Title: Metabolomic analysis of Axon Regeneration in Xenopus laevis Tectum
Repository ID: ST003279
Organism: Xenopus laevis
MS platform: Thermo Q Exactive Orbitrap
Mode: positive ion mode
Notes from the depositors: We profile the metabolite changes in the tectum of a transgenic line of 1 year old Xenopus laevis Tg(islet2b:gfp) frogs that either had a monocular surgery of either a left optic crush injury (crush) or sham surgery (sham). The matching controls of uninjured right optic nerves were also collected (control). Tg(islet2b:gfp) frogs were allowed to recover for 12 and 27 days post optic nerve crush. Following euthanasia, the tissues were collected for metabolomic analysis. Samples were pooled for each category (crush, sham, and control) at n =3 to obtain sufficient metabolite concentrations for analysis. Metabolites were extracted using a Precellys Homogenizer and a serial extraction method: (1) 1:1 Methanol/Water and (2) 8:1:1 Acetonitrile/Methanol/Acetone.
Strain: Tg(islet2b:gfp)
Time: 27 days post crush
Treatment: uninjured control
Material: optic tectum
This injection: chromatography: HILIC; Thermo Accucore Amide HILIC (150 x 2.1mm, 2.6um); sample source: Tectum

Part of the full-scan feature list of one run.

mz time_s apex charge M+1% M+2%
564.8879 132 5.0e5 - - -
482.4034 132 5.0e5 1 30 -
566.3433 132 4.9e5 1 36 35
478.2912 132 4.9e5 1 27 34
444.3302 132 4.9e5 1 27 -
239.1480 132 4.8e5 - - -
111.0916 132 4.8e5 - - -
410.3460 132 4.7e5 - - -
620.4346 132 4.6e5 1 25 -
69.0452 132 4.6e5 - - -
167.1537 132 4.5e5 - - -
380.3355 132 4.5e5 - - -
452.3201 132 4.5e5 - - -
610.3693 132 4.4e5 1 27 26
393.3663 132 4.4e5 - - -
526.4296 132 4.3e5 1 26 -
284.2057 132 4.3e5 - - -
366.3200 132 4.0e5 - - -
578.9032 132 3.9e5 - - -
350.3251 132 3.9e5 - - -
435.3769 132 3.8e5 - - -
424.3615 132 3.7e5 1 22 -
282.3145 132 3.7e5 - - -
400.3043 132 3.7e5 1 25 -
444.3068 132 3.6e5 1 24 -
654.3954 132 3.6e5 1 41 40
498.3980 132 3.6e5 - - -
217.1039 132 3.5e5 - - -
434.2652 132 3.4e5 - - -
352.1811 132 3.4e5 - - -
454.3720 132 3.3e5 - - -
462.3479 132 3.3e5 - - -
305.1559 132 3.2e5 - - -
468.3877 132 3.1e5 - - -
698.4215 132 3.0e5 - - -
224.1848 132 2.9e5 - - -
328.2317 132 2.9e5 - - -
199.0005 132 2.9e5 - - -
146.1171 132 2.9e5 - - -
554.9035 132 2.9e5 - - -
221.0735 132 2.8e5 - - -
396.3305 132 2.8e5 1 22 -
336.3094 132 2.8e5 - - -
261.1298 132 2.8e5 - - -
440.3564 132 2.7e5 - - -
570.4553 132 2.6e5 - - -
352.3044 132 2.5e5 - - -
345.2299 132 2.5e5 - - -
202.1794 132 2.4e5 - - -
245.1098 132 2.4e5 - - -
512.4138 132 2.4e5 - - -
322.2940 132 2.3e5 - - -
664.4611 132 2.3e5 1 48 -
484.3824 132 2.3e5 - - -
231.1265 132 2.3e5 - - -
277.0766 132 2.2e5 - - -
405.2435 132 2.1e5 - - -
556.4397 132 2.0e5 - - -
540.8878 132 2.0e5 - - -
411.1605 132 2.0e5 - - -
326.2524 132 2.0e5 - - -
395.3635 132 2.0e5 - - -
420.3302 132 1.9e5 1 27 -
550.8721 132 1.9e5 - - -
206.0759 132 1.8e5 - - -
196.2053 132 1.8e5 - - -
164.0396 132 1.8e5 - - -
375.3559 132 1.7e5 - - -
239.1234 132 1.7e5 - - -
614.4813 132 1.7e5 - - -
408.3667 132 1.6e5 - - -
415.2099 132 1.6e5 - - -
742.4477 132 1.6e5 1 45 -
528.4089 132 1.5e5 - - -
115.1229 132 1.5e5 - - -
263.0880 132 1.5e5 - - -
542.4242 132 1.5e5 - - -
280.1897 132 1.5e5 - - -
149.0817 132 1.5e5 - - -
349.1819 132 1.4e5 - - -
547.2782 132 1.4e5 - - -
206.0783 132 1.4e5 - - -
449.3469 132 1.4e5 - - -
576.3296 132 1.4e5 - - -
422.3823 132 1.4e5 - - -
243.1547 132 1.3e5 - - -
305.1670 132 1.3e5 - - -
390.2390 132 1.3e5 - - -
548.2984 132 1.3e5 - - -
273.1662 132 1.3e5 - - -
752.5125 132 1.3e5 - - -
337.2392 132 1.2e5 - - -
365.1559 132 1.2e5 - - -
376.2576 132 1.2e5 - - -
114.1106 132 1.2e5 - - -
700.4182 132 1.1e5 - - -
309.2452 132 1.1e5 - - -
250.1178 132 1.1e5 - - -
581.9140 132 1.1e5 - - -
452.3927 132 1.1e5 - - -
